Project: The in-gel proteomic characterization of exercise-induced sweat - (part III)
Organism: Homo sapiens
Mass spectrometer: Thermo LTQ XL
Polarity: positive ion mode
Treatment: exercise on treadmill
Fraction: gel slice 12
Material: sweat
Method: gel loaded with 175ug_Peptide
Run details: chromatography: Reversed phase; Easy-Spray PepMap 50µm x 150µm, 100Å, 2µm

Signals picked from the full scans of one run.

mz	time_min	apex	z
883.873	36.55	4.6e3	-
413.267	36.55	4.1e3	-
982.949	36.71	4.5e3	-
1730.227	36.71	4.2e3	-
488.251	37.35	4.8e3	-
1521.980	37.35	4.2e3	-
826.394	37.35	3.0e3	-
1731.894	37.51	4.3e3	-
1091.587	37.51	2.6e3	-
903.186	37.67	5.9e3	-
420.984	37.82	4.2e3	-
443.012	37.98	5.5e3	-
351.020	37.98	4.4e3	-
444.209	38.13	2.5e3	-
1571.021	38.45	5.6e3	-
461.022	38.77	3.5e3	-
525.376	38.90	5.7e3	-
842.403	38.90	2.6e3	-
458.984	39.06	4.9e3	-
367.173	39.36	5.5e3	-
358.992	39.36	3.9e3	-
1073.084	39.68	4.8e3	-
412.292	39.68	4.3e3	-
1124.109	39.68	2.9e3	-
388.162	39.68	2.4e3	-
449.029	39.99	4.0e3	-
1360.331	39.99	3.8e3	-
1452.695	40.32	4.1e3	-
1438.715	40.62	6.1e3	-
360.159	40.62	5.8e3	-
707.425	40.62	5.5e3	-
433.183	40.62	5.5e3	-
882.386	40.62	5.5e3	-
702.313	40.62	5.4e3	-
355.307	40.62	4.9e3	-
474.203	40.62	4.2e3	-
351.020	40.62	3.9e3	-
441.162	40.77	4.4e3	-
657.891	40.77	3.5e3	-
672.320	40.77	3.4e3	-
